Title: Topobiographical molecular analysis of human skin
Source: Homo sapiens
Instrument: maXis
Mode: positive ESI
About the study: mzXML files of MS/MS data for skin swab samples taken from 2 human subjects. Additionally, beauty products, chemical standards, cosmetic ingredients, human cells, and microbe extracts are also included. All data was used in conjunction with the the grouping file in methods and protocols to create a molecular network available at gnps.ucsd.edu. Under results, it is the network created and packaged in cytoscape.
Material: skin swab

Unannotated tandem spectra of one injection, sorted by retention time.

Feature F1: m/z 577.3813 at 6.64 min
minor, 4-15%: 133.084, 480.802, 283.265, 571.899, 124.079, 321.267, 327.194, 575.505, 337.112, 368.213, 481.301, 529.370
major, 15-50%: 577.374
dominant, above 50% of base peak: 575.414

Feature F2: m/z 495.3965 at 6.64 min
minor, 4-15%: 452.360, 353.210, 395.225, 239.151
major, 15-50%: 257.247, 213.220, 221.139, 169.196, 134.091, 155.100, 283.176
dominant, above 50% of base peak: 133.086, 177.113, 327.201

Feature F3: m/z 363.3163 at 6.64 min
major, 15-50%: 163.074, 164.077, 135.087, 170.203, 94.070, 127.147, 196.128, 330.133
dominant, above 50% of base peak: 195.124, 133.085, 363.311, 177.111, 151.096, 169.196

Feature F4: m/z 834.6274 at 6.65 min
major, 15-50%: 221.138, 738.505, 315.290, 133.087, 284.270, 524.590, 124.081, 353.217, 432.077
dominant, above 50% of base peak: 177.111, 737.503, 817.586, 818.594, 283.264

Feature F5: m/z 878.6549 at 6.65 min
minor, 4-15%: 782.529, 862.624, 781.527, 283.258, 861.618, 698.068, 429.315, 319.139, 838.402, 328.225, 874.039, 150.093, 654.631
dominant, above 50% of base peak: 878.642

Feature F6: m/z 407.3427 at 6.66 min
minor, 4-15%: 169.195, 257.248, 195.122, 363.307, 151.097, 311.256, 111.116, 213.224, 258.248, 221.140
major, 15-50%: 177.112
dominant, above 50% of base peak: 133.087, 239.148, 407.337

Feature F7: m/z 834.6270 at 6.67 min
trace, below 4%: 829.500, 499.354, 117.094, 155.096, 210.116, 235.799, 490.717, 284.265, 356.286, 265.176
minor, 4-15%: 817.588, 283.264, 177.110
dominant, above 50% of base peak: 834.616

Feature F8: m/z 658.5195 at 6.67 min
minor, 4-15%: 315.295, 271.269, 383.182
major, 15-50%: 283.262, 642.489, 177.112, 309.192, 459.282, 133.088, 341.265, 168.104, 117.094, 265.162
dominant, above 50% of base peak: 641.484

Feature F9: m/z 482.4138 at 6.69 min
minor, 4-15%: 315.289, 177.113, 284.178, 467.390, 265.168, 183.210, 166.092, 271.264, 401.363, 384.741
major, 15-50%: 466.383, 133.086
dominant, above 50% of base peak: 465.379, 283.174

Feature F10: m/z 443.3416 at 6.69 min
trace, below 4%: 341.188, 239.154, 127.078, 149.967, 259.201, 386.292, 425.302, 426.245, 193.924, 239.129, 172.941, 425.351
minor, 4-15%: 141.114
dominant, above 50% of base peak: 443.335

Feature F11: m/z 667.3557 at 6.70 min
minor, 4-15%: 221.144, 124.079, 326.202, 437.225, 284.265, 133.085, 288.168
major, 15-50%: 366.138, 663.467, 665.469, 283.263
dominant, above 50% of base peak: 365.135, 664.467, 325.197

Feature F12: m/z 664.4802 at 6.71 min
minor, 4-15%: 660.524, 133.086, 177.111, 285.262, 284.265, 303.224, 662.526, 326.201, 358.192, 661.526
major, 15-50%: 366.141, 283.265
dominant, above 50% of base peak: 365.135, 325.198

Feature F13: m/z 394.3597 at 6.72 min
minor, 4-15%: 178.116, 127.147, 171.125, 134.093, 308.130, 129.985, 151.095, 333.301, 183.207, 310.175
major, 15-50%: 378.334, 133.084
dominant, above 50% of base peak: 195.122, 377.325

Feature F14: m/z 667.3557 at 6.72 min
minor, 4-15%: 665.387, 367.146, 656.422, 373.228, 660.882, 505.322, 144.077
major, 15-50%: 665.470, 325.199, 283.262, 366.139
dominant, above 50% of base peak: 365.134, 664.466, 663.469

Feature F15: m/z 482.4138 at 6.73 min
minor, 4-15%: 177.112, 284.179, 221.137, 265.167, 384.238, 404.225, 183.208, 467.390, 476.177, 315.285
major, 15-50%: 133.086, 466.380
dominant, above 50% of base peak: 465.378, 283.175

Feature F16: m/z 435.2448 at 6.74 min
minor, 4-15%: 133.087, 357.283, 183.215, 355.180, 333.301, 432.275, 141.164, 177.113, 115.095, 151.097
major, 15-50%: 356.282
dominant, above 50% of base peak: 355.281, 239.149, 421.353

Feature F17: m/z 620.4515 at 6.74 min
major, 15-50%: 615.935, 199.099, 239.239, 617.280, 402.846, 415.259, 283.165, 408.733, 439.243, 596.021, 305.195, 338.241, 616.409
dominant, above 50% of base peak: 283.264

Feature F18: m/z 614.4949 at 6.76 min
minor, 4-15%: 283.256, 177.110, 599.458, 221.138, 271.259, 337.109, 612.335, 265.162, 371.229
major, 15-50%: 415.253, 133.085, 598.458, 315.290
dominant, above 50% of base peak: 597.457

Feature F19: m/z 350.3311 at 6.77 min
trace, below 4%: 127.148, 269.091, 97.067, 115.142, 141.166, 195.116, 277.220, 153.109, 306.220
minor, 4-15%: 152.097, 133.087, 259.072
major, 15-50%: 333.302
dominant, above 50% of base peak: 151.097

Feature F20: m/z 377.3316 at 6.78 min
minor, 4-15%: 151.093, 183.180, 196.129, 256.165, 129.051, 134.088, 181.194, 246.018, 89.057, 316.036, 297.111, 359.257
major, 15-50%: 133.087
dominant, above 50% of base peak: 195.122

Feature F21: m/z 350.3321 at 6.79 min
minor, 4-15%: 133.084, 209.028, 184.217, 334.297, 127.152, 231.087, 271.259, 131.089, 183.215, 107.070, 307.293
major, 15-50%: 333.298, 152.101
dominant, above 50% of base peak: 151.097

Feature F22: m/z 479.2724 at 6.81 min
trace, below 4%: 279.146
minor, 4-15%: 177.118, 401.312, 466.377, 131.069, 315.285, 178.116, 183.210, 111.079
major, 15-50%: 400.313, 133.086
dominant, above 50% of base peak: 399.307, 283.176, 465.377

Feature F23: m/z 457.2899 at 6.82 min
minor, 4-15%: 271.260, 421.354, 395.172, 437.341, 275.194, 141.110, 277.154, 191.143, 196.123, 151.097
major, 15-50%: 195.123, 378.327, 133.085
dominant, above 50% of base peak: 377.325

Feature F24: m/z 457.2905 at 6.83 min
minor, 4-15%: 455.182, 133.087, 395.178, 196.133, 379.331, 377.164, 454.283, 287.187, 271.264, 177.113, 107.071
major, 15-50%: 195.124, 378.331
dominant, above 50% of base peak: 377.327

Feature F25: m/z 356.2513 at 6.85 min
dominant, above 50% of base peak: 163.076, 313.283, 197.228, 245.230, 354.372, 303.769, 331.308, 333.309, 269.975, 113.075, 251.131, 301.073, 314.289, 338.337

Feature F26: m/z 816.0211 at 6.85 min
minor, 4-15%: 349.182, 805.025, 501.240, 393.214, 256.237, 331.172
major, 15-50%: 813.536, 255.231, 814.040, 284.264, 133.087, 253.215
dominant, above 50% of base peak: 283.263, 816.015

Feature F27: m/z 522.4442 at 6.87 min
minor, 4-15%: 221.136, 177.114, 239.151, 283.272, 227.237, 215.137, 283.172, 289.232, 229.193, 209.157
major, 15-50%: 145.122, 133.083
dominant, above 50% of base peak: 509.405, 327.203

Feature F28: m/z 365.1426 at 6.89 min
major, 15-50%: 257.137, 303.149
dominant, above 50% of base peak: 243.104, 277.081, 325.221

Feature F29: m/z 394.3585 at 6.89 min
trace, below 4%: 107.070, 362.990, 151.097, 178.114, 353.220, 272.871
minor, 4-15%: 133.086, 378.330, 183.208, 196.128, 177.114, 312.694
major, 15-50%: 377.329
dominant, above 50% of base peak: 195.123

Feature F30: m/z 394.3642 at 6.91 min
minor, 4-15%: 177.112, 378.330, 271.258, 127.152, 119.081, 183.210, 197.124, 107.069, 236.174, 175.094
major, 15-50%: 133.085, 196.127
dominant, above 50% of base peak: 195.123, 377.325

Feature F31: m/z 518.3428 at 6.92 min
minor, 4-15%: 133.089, 423.358, 443.331, 123.043, 137.114, 215.140, 316.276, 320.918
major, 15-50%: 438.377, 422.355, 177.092, 439.379, 239.148
dominant, above 50% of base peak: 421.354

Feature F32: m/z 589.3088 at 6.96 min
major, 15-50%: 239.089, 510.347, 265.110, 277.137, 215.175, 586.450, 250.111, 159.060, 551.361
dominant, above 50% of base peak: 142.938, 469.354, 510.436, 117.091, 309.278

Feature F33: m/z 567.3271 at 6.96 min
trace, below 4%: 465.392, 283.173, 484.399, 173.153, 485.408
minor, 4-15%: 371.227, 489.373, 554.440
major, 15-50%: 488.362, 553.436
dominant, above 50% of base peak: 487.361

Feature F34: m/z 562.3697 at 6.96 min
minor, 4-15%: 559.385, 487.357, 560.383, 283.178, 271.262, 484.398, 467.389, 130.010, 484.367, 357.207
major, 15-50%: 483.407, 466.382
dominant, above 50% of base peak: 482.403, 465.378

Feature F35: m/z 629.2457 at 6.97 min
minor, 4-15%: 309.279, 553.357, 329.685, 504.326, 215.143, 247.086, 398.266, 197.115, 258.238, 310.289, 316.199
major, 15-50%: 177.115, 261.112
dominant, above 50% of base peak: 629.237

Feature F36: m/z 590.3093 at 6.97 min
minor, 4-15%: 470.351, 333.241, 289.214, 133.083, 195.059, 509.339, 265.107, 510.427, 588.330, 283.257
major, 15-50%: 142.939, 469.343, 485.339
dominant, above 50% of base peak: 590.302

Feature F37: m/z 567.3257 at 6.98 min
trace, below 4%: 489.365, 177.110
minor, 4-15%: 553.432, 554.433
major, 15-50%: 488.363
dominant, above 50% of base peak: 487.361

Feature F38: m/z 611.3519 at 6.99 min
minor, 4-15%: 487.350, 528.435, 163.077, 526.433, 591.390, 277.216, 290.175, 177.117, 363.998, 495.325, 609.227
major, 15-50%: 532.388, 533.408
dominant, above 50% of base peak: 531.385

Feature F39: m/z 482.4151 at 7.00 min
minor, 4-15%: 133.085, 315.286, 177.111, 284.181, 221.144, 272.263, 183.212, 467.385, 128.156, 389.722
major, 15-50%: 283.176, 466.380, 271.263
dominant, above 50% of base peak: 465.378

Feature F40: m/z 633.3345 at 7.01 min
minor, 4-15%: 630.235, 622.937, 133.084, 221.139, 177.112, 631.235, 287.150, 285.266, 311.302, 461.289, 142.936, 178.126
major, 15-50%: 513.375
dominant, above 50% of base peak: 633.325

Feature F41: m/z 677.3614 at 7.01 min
major, 15-50%: 337.105, 558.411, 675.472, 309.280, 577.411, 133.084, 283.106, 377.258, 210.119, 265.101, 597.389, 222.148
dominant, above 50% of base peak: 557.398, 365.136

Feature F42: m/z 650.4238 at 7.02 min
minor, 4-15%: 311.302, 572.459, 365.133, 296.190, 134.088, 339.713, 365.257, 446.036
major, 15-50%: 571.460, 553.431, 177.111, 337.103, 575.405
dominant, above 50% of base peak: 570.457

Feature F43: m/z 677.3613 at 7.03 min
minor, 4-15%: 353.150
major, 15-50%: 597.451, 337.102, 558.405, 177.109, 576.422, 265.102, 657.454, 675.475, 117.094, 366.144, 577.428
dominant, above 50% of base peak: 365.135, 557.399

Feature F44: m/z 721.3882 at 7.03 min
major, 15-50%: 311.292, 621.442, 309.129, 670.962, 421.281, 513.382, 620.434, 283.112, 339.709, 312.295, 557.412, 633.325
dominant, above 50% of base peak: 601.430, 602.437

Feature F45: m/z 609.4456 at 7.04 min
minor, 4-15%: 113.133, 261.112, 311.248, 259.162, 166.089, 163.076, 325.202, 509.404
major, 15-50%: 531.385, 526.430, 601.429, 603.398, 532.388
dominant, above 50% of base peak: 609.437

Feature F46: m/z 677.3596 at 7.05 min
minor, 4-15%: 598.444, 283.262, 377.267, 177.113, 329.862, 558.410, 576.421, 133.093, 559.404
major, 15-50%: 365.136, 557.401, 337.103, 675.467
dominant, above 50% of base peak: 677.350

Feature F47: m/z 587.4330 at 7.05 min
major, 15-50%: 133.088, 536.382, 581.390, 580.412, 124.077, 184.893, 465.887, 144.077, 153.052, 221.142, 541.328, 549.883
dominant, above 50% of base peak: 579.412, 578.905

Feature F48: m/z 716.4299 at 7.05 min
minor, 4-15%: 188.099, 233.072, 283.264, 287.152, 243.165, 353.216, 133.085, 635.422, 277.096, 283.110
major, 15-50%: 620.440, 601.428, 311.293
dominant, above 50% of base peak: 619.442

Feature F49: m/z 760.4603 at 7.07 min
minor, 4-15%: 659.513, 645.452, 758.376, 660.507, 311.298, 315.693, 723.339, 661.966, 665.467, 177.108, 667.472, 693.260
major, 15-50%: 664.469
dominant, above 50% of base peak: 663.467

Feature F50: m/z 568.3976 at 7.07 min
minor, 4-15%: 123.122, 124.081, 427.203, 557.061, 333.185
major, 15-50%: 556.893, 566.410, 519.332, 557.402, 559.374, 516.856
dominant, above 50% of base peak: 565.410, 568.389, 565.909

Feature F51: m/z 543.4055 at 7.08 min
minor, 4-15%: 493.372, 276.158, 497.322, 537.862, 333.191, 492.371, 506.361
major, 15-50%: 537.359, 494.840, 133.086, 535.383, 535.883
dominant, above 50% of base peak: 543.398, 534.882

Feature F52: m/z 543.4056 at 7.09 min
minor, 4-15%: 537.866, 537.363, 536.396, 494.843, 497.318, 133.085, 535.887, 492.361, 495.352, 505.868, 298.673
major, 15-50%: 535.385, 534.883
dominant, above 50% of base peak: 543.398

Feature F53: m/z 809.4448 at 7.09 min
major, 15-50%: 177.115, 690.487, 708.502, 311.289, 221.141, 323.205, 691.479, 359.223, 512.368, 807.062, 199.163
dominant, above 50% of base peak: 689.486, 709.489, 427.210

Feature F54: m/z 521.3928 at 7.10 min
trace, below 4%: 209.157, 470.850, 480.814
minor, 4-15%: 513.876, 515.855, 177.113, 414.758, 133.084, 472.828, 470.354
major, 15-50%: 512.872, 513.376, 515.350
dominant, above 50% of base peak: 521.385

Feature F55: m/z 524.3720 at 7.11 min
major, 15-50%: 515.847, 515.350, 221.139, 522.387, 133.085, 513.871, 516.359, 406.253, 177.111, 417.731
dominant, above 50% of base peak: 513.374, 521.888, 521.383, 512.868

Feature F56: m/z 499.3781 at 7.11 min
minor, 4-15%: 177.086, 481.266, 289.164, 497.358, 395.223, 453.792, 494.337
major, 15-50%: 493.340, 493.832, 133.084, 395.733, 421.197
dominant, above 50% of base peak: 490.856, 491.361

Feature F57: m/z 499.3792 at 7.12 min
minor, 4-15%: 482.342, 395.227, 392.746, 188.102, 232.127, 306.251, 384.741
major, 15-50%: 493.337, 493.841, 491.863, 497.357, 133.085
dominant, above 50% of base peak: 490.858, 491.362

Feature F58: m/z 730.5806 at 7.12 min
major, 15-50%: 427.206, 484.198, 117.090, 267.167, 166.127, 243.158, 723.152, 271.195, 290.241, 308.284
dominant, above 50% of base peak: 231.192, 713.539, 173.154, 489.929

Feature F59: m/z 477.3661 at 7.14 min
trace, below 4%: 195.125
minor, 4-15%: 469.846, 370.735, 373.213, 133.085, 329.298, 472.318, 362.220, 102.068, 470.342
major, 15-50%: 469.344, 471.323, 471.825
dominant, above 50% of base peak: 468.846

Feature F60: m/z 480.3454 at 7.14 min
minor, 4-15%: 472.329, 330.240, 350.278
major, 15-50%: 477.860, 469.844, 373.215, 478.362, 362.223
dominant, above 50% of base peak: 477.359, 471.323, 480.340, 468.843, 469.349, 471.824

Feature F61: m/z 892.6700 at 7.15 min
trace, below 4%: 177.112, 133.084, 294.161, 828.725, 125.129, 312.304, 221.136, 810.053, 89.063, 354.218, 209.128
minor, 4-15%: 875.626, 876.635
dominant, above 50% of base peak: 892.657

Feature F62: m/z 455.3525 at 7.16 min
minor, 4-15%: 340.209, 351.203, 133.085, 340.713, 287.183, 377.212, 438.314, 232.131, 177.115
major, 15-50%: 449.812, 447.333, 447.832
dominant, above 50% of base peak: 446.831, 449.310

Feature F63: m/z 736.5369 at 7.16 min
trace, below 4%: 233.092, 387.226, 155.071, 156.998, 231.187, 233.208
minor, 4-15%: 732.570, 733.570, 311.297, 295.691, 353.862, 118.094, 261.140
dominant, above 50% of base peak: 736.527

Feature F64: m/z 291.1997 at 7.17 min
minor, 4-15%: 105.071, 134.065, 180.072, 246.992, 162.061, 119.049
major, 15-50%: 133.066, 118.042, 103.053
dominant, above 50% of base peak: 161.060, 179.070

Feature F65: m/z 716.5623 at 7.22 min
trace, below 4%: 636.381, 143.110, 239.153, 322.187, 311.296, 702.538, 171.139
minor, 4-15%: 700.537, 173.154, 283.268, 133.088, 177.115
major, 15-50%: 699.522
dominant, above 50% of base peak: 716.552

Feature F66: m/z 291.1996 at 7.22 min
minor, 4-15%: 105.070, 103.056, 192.098, 134.072, 90.045, 132.057, 151.071, 143.032, 163.982
major, 15-50%: 133.063, 180.073, 118.043
dominant, above 50% of base peak: 161.060, 179.071

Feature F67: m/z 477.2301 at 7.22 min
minor, 4-15%: 223.070, 199.128, 233.098, 161.133, 196.045, 434.266, 99.039, 280.071, 161.060, 147.114, 221.136, 269.245, 281.236
dominant, above 50% of base peak: 477.223

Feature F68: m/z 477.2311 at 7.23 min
minor, 4-15%: 283.180, 121.100, 111.116, 242.213, 284.168, 358.786, 221.136, 228.201, 279.233, 315.863, 152.895, 253.202, 337.233
dominant, above 50% of base peak: 477.224

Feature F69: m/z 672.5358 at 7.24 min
major, 15-50%: 283.263, 221.140, 311.293, 177.110, 657.509, 133.086, 199.128, 117.091, 222.797, 640.169, 175.098, 329.301
dominant, above 50% of base peak: 655.495, 656.502

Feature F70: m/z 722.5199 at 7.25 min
minor, 4-15%: 718.557, 227.204, 471.234, 465.222, 507.287, 199.122, 357.985, 365.131, 159.143, 175.099, 403.269
major, 15-50%: 720.966, 719.554
dominant, above 50% of base peak: 722.510

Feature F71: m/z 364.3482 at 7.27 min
major, 15-50%: 251.096, 164.078, 348.316, 347.315, 226.941, 299.189
dominant, above 50% of base peak: 151.096, 243.094

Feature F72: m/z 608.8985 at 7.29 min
minor, 4-15%: 269.243, 177.112, 523.291, 355.972, 263.153, 137.058, 481.272, 606.317
major, 15-50%: 605.403, 606.916, 284.267
dominant, above 50% of base peak: 283.265, 606.409, 608.896

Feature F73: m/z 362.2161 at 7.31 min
minor, 4-15%: 251.090, 151.095, 205.078, 151.053, 164.080, 178.078
major, 15-50%: 105.032, 203.071, 233.079, 177.067, 204.080
dominant, above 50% of base peak: 163.075, 232.075, 250.087

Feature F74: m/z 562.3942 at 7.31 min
minor, 4-15%: 232.084, 556.853, 517.145, 554.875, 449.668, 260.117, 437.255, 133.089
major, 15-50%: 553.872, 284.267, 554.377, 556.345
dominant, above 50% of base peak: 562.389, 283.263

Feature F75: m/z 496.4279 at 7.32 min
minor, 4-15%: 329.306, 481.405, 195.123, 221.143, 285.281, 435.379, 239.147, 286.279, 197.230
major, 15-50%: 283.173, 480.397, 177.113, 133.086
dominant, above 50% of base peak: 479.393

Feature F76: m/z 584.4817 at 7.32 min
minor, 4-15%: 133.085, 265.157, 329.304, 285.273, 284.265, 371.230, 221.137, 168.109, 569.457, 545.310
major, 15-50%: 283.263, 568.453
dominant, above 50% of base peak: 584.473, 567.444

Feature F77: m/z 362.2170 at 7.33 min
minor, 4-15%: 151.096, 123.111, 233.077, 177.059, 179.099
major, 15-50%: 105.034, 232.076, 250.088, 164.079, 106.037, 203.072, 243.096, 176.058
dominant, above 50% of base peak: 163.076

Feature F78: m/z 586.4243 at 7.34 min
minor, 4-15%: 133.085, 509.243, 312.304, 369.947, 515.256
major, 15-50%: 584.400, 584.471, 584.890, 284.271, 285.272, 311.291, 577.901
dominant, above 50% of base peak: 586.418, 283.263

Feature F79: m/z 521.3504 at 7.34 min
minor, 4-15%: 510.355, 519.361, 518.265, 510.849, 232.119, 436.199, 217.107
major, 15-50%: 509.848, 512.324, 284.268, 518.362, 512.823, 518.864
dominant, above 50% of base peak: 283.263

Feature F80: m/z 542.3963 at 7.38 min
minor, 4-15%: 534.378, 133.085, 307.708, 510.002, 164.104, 490.357, 539.009, 314.215
major, 15-50%: 284.266, 533.879, 534.885, 536.353
dominant, above 50% of base peak: 283.263, 542.389

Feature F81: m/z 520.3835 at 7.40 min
minor, 4-15%: 514.340, 133.086, 284.262, 285.273, 514.843, 512.870, 93.070, 271.903, 395.209, 147.117
major, 15-50%: 512.363, 511.866
dominant, above 50% of base peak: 283.264, 520.377

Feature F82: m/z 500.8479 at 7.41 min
minor, 4-15%: 177.113, 490.845, 478.245, 222.151, 107.091
major, 15-50%: 498.362, 489.852, 492.832, 490.360, 498.867, 284.269
dominant, above 50% of base peak: 500.842, 283.263, 492.329

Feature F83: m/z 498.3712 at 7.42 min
minor, 4-15%: 496.408, 492.837, 284.268, 309.206, 196.090, 240.237, 135.103, 165.160, 426.680
major, 15-50%: 489.847, 490.358, 492.324, 498.369
dominant, above 50% of base peak: 283.264

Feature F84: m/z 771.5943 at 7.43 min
minor, 4-15%: 175.133, 174.159, 117.090, 291.219, 367.261, 233.176, 677.490, 347.273, 609.026, 404.216
major, 15-50%: 115.113, 289.237
dominant, above 50% of base peak: 173.153, 231.196

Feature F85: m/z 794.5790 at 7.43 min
major, 15-50%: 311.291, 790.605, 791.632, 792.486, 457.292, 782.510, 365.135, 781.537, 790.273, 233.205, 505.343, 115.111, 350.259
dominant, above 50% of base peak: 283.263

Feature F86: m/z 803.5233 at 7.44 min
major, 15-50%: 195.122, 312.227
dominant, above 50% of base peak: 800.561, 311.299, 137.107, 801.582, 259.223, 798.018, 365.145, 111.038, 319.957, 355.315, 465.968, 525.378

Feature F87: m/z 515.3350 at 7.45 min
minor, 4-15%: 133.086, 285.287, 513.326, 131.073, 329.300, 489.290, 435.439, 435.226, 161.014, 347.303
major, 15-50%: 436.371, 239.149, 513.356
dominant, above 50% of base peak: 435.366

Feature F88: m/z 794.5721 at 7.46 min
minor, 4-15%: 337.108, 790.619, 791.611, 173.150, 155.110, 792.410, 223.064, 493.358, 115.073, 792.565, 333.180, 338.121
major, 15-50%: 283.262
dominant, above 50% of base peak: 794.566

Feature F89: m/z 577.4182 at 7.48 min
minor, 4-15%: 479.392, 365.131, 177.117, 427.329, 574.131, 575.263
major, 15-50%: 577.411, 309.278, 497.423, 133.086, 337.104, 568.900
dominant, above 50% of base peak: 496.422, 501.377

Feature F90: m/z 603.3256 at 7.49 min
major, 15-50%: 223.157, 493.275, 243.115, 254.133, 430.075, 371.195, 393.216, 499.414, 107.009
dominant, above 50% of base peak: 261.102, 365.134, 483.367, 265.098, 345.232

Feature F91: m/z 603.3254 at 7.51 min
minor, 4-15%: 523.423, 365.126, 524.439, 484.376, 601.296, 483.353, 499.358, 323.155, 127.152, 525.440, 254.193, 588.208, 599.921
dominant, above 50% of base peak: 603.317
